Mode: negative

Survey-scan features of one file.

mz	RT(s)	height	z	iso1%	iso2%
162.893	91	1.1e2	-	-	-
1125.029	91	1.0e2	-	-	-
672.987	91	9.4e1	-	-	-
345.912	91	8.2e1	-	-	-
752.951	91	6.0e1	-	-	-
158.893	91	5.4e1	-	-	-
601.020	91	4.2e1	-	-	-
464.791	91	3.5e1	-	-	-
1244.925	91	2.8e1	-	-	-
778.950	91	2.6e1	-	-	-
673.993	92	1.2e2	-	-	-
1118.032	92	1.0e2	1	60	-
669.991	92	9.2e1	-	-	-
674.993	92	8.8e1	-	-	-
753.948	92	5.3e1	-	-	-
764.036	92	4.7e1	-	-	-
762.042	92	4.3e1	-	-	-
749.941	92	3.6e1	-	-	-
564.917	93	6.7e1	-	-	-
912.042	93	6.2e1	-	-	-
915.016	93	5.4e1	-	-	-
435.337	93	4.9e1	-	-	-
914.058	93	2.8e1	-	-	-
390.056	93	2.6e1	-	-	-
437.049	94	2.8e3	-	-	-
438.038	94	2.7e3	-	-	-
436.542	94	2.1e3	1	11	4
436.685	94	1.9e3	-	-	-
1366.059	94	1.1e3	1	51	91
372.040	94	9.8e2	1	19	18
873.091	94	5.8e2	1	37	40
439.052	94	5.6e2	-	-	-
926.000	94	2.6e2	1	36	35
911.045	94	2.2e2	1	29	44
1363.055	94	1.3e2	-	-	-
922.005	94	1.3e2	1	79	56
491.962	94	1.2e2	-	-	-
921.006	94	1.0e2	-	-	-
438.818	94	9.6e1	-	-	-
999.969	94	8.8e1	-	-	-
1026.975	94	8.4e1	1	42	60
919.009	94	8.2e1	1	90	-
1002.972	94	7.4e1	-	-	-
1803.107	94	6.6e1	-	-	-
996.956	94	6.1e1	-	-	-
793.133	94	6.1e1	-	-	-
897.052	94	6.0e1	-	-	-
388.036	94	6.0e1	-	-	-
1310.133	94	5.3e1	-	-	-
1359.056	94	5.0e1	-	-	-
468.029	94	4.8e1	-	-	-
649.958	94	4.6e1	-	-	-
1801.105	94	4.6e1	-	-	-
935.011	94	4.5e1	-	-	-
1361.053	94	4.5e1	-	-	-
953.038	94	3.5e1	-	-	-
1348.085	94	2.8e1	-	-	-
436.369	95	8.3e2	1	23	-
929.011	95	4.2e2	1	40	-
440.047	95	3.8e2	-	-	-
1364.059	95	3.1e2	1	65	-
563.923	95	3.1e2	1	27	53
516.002	95	2.9e2	1	19	30
895.070	95	1.4e2	1	34	45
1000.972	95	1.3e2	-	-	-
434.026	95	1.2e2	-	-	-
178.017	95	1.0e2	-	-	-
933.004	95	1.0e2	-	-	-
438.389	95	9.5e1	-	-	-
997.972	95	8.1e1	-	-	-
1023.964	95	7.9e1	1	66	-
259.012	95	5.6e1	-	-	-
651.972	95	5.1e1	-	-	-
649.968	95	5.0e1	-	-	-
388.039	95	4.9e1	-	-	-
274.991	95	4.9e1	-	-	-
537.969	95	4.7e1	-	-	-
581.939	95	4.6e1	-	-	-
586.922	95	3.3e1	-	-	-
577.927	95	3.1e1	-	-	-
558.935	95	2.6e1	-	-	-
561.924	96	2.3e2	-	-	-
560.924	96	1.9e2	-	-	-
562.924	96	1.7e2	-	-	-
557.925	96	1.6e2	-	-	-
559.922	96	1.4e2	-	-	-
452.040	96	6.9e1	-	-	-
439.238	96	6.2e1	-	-	-
493.962	96	5.0e1	-	-	-
1362.073	96	3.3e1	-	-	-
1045.019	97	1.2e2	-	-	-
1047.014	97	8.7e1	-	-	-
438.249	97	4.9e1	-	-	-
621.009	97	4.1e1	-	-	-
534.973	97	3.3e1	-	-	-
607.970	98	2.5e2	1	22	58
604.965	98	6.9e1	-	-	-
418.008	98	5.0e1	-	-	-
620.998	98	4.5e1	-	-	-
611.966	98	3.7e1	-	-	-
128.035	99	6.2e1	-	-	-
160.891	99	5.7e1	-	-	-
284.934	99	2.6e1	-	-	-
156.893	100	5.2e1	-	-	-
260.890	100	4.6e1	-	-	-
286.936	100	4.4e1	-	-	-
402.941	101	9.9e1	-	-	-
115.004	101	5.4e1	-	-	-
240.865	103	2.7e1	-	-	-
598.094	105	3.3e1	-	-	-
764.220	109	1.1e2	-	-	-
158.892	110	4.3e1	-	-	-
246.939	110	3.6e1	-	-	-
246.854	110	2.7e1	-	-	-
611.142	111	4.1e2	-	-	-
631.170	111	1.7e2	-	-	-
290.965	111	1.5e2	-	-	-
117.019	111	9.4e1	-	-	-
613.146	111	7.3e1	-	-	-
164.895	111	5.6e1	-	-	-
624.005	111	5.0e1	-	-	-
669.062	111	4.4e1	-	-	-
161.892	111	4.3e1	-	-	-
513.144	112	1.5e2	-	-	-
514.141	112	3.6e1	-	-	-
773.072	115	5.6e1	-	-	-
645.187	116	9.0e2	1	27	-
763.216	116	4.3e2	1	31	-
598.097	116	8.1e1	-	-	-
450.052	117	2.6e3	-	-	-
653.899	117	3.1e1	-	-	-
451.061	118	9.4e2	-	-	-
452.054	118	8.8e2	1	26	-
386.059	118	1.6e2	-	-	-
637.073	118	8.3e1	-	-	-
577.936	118	7.6e1	-	-	-
647.202	119	3.1e2	-	-	-
685.183	120	1.4e2	1	35	16
130.087	120	8.7e1	-	-	-
568.082	121	2.4e2	-	-	-
646.189	123	2.4e2	1	32	-
777.224	126	5.7e1	-	-	-
164.893	128	4.6e1	-	-	-
135.044	132	6.7e1	-	-	-
248.938	136	3.8e1	-	-	-
494.084	137	3.8e1	-	-	-
137.024	140	2.4e2	-	-	-
464.065	141	2.9e3	-	-	-
465.074	141	7.8e2	-	-	-
466.069	141	7.3e2	-	-	-
519.989	141	7.6e1	-	-	-
521.990	141	4.9e1	-	-	-
591.953	141	4.7e1	-	-	-
246.937	141	3.0e1	-	-	-
667.923	141	2.8e1	-	-	-
250.942	142	3.3e1	-	-	-
819.223	143	2.8e1	-	-	-
309.118	148	1.0e2	-	-	-
408.030	152	9.2e1	-	-	-
493.017	152	6.3e1	-	-	-
463.047	153	1.1e3	1	21	14
479.040	153	9.8e2	1	22	-
477.026	153	8.3e2	1	27	-
406.030	153	4.2e2	-	-	-
507.038	153	5.6e1	-	-	-
462.035	153	5.1e1	-	-	-
511.029	153	4.7e1	-	-	-
382.097	157	8.9e1	-	-	-
315.072	157	5.8e1	-	-	-
436.038	157	3.0e1	-	-	-
322.093	158	8.8e1	-	-	-
246.938	160	2.8e1	-	-	-
727.196	161	3.4e1	-	-	-
161.893	163	4.1e1	-	-	-
164.895	165	3.8e1	-	-	-
158.893	166	3.6e1	-	-	-
580.013	168	1.7e2	-	-	-
480.086	169	2.8e3	-	-	-
414.090	169	3.2e2	-	-	-
604.973	169	1.0e2	-	-	-
582.010	169	8.5e1	-	-	-
248.941	171	2.9e1	-	-	-
727.195	174	2.8e2	-	-	-
250.941	180	3.2e1	-	-	-
146.898	180	2.8e1	-	-	-
306.075	182	4.8e2	-	-	-
361.995	182	8.6e1	-	-	-
420.041	184	1.8e3	-	-	-
422.047	185	1.3e3	-	-	-
421.054	185	1.3e3	-	-	-
546.931	185	6.8e1	-	-	-
436.043	186	4.6e2	1	19	16
250.945	186	3.1e1	-	-	-
654.158	188	1.1e2	-	-	-
285.062	191	2.2e2	-	-	-
868.130	191	4.9e1	-	-	-
246.937	194	2.7e1	-	-	-
248.940	196	3.4e1	-	-	-
596.031	199	9.4e1	-	-	-
428.104	200	1.4e3	-	-	-
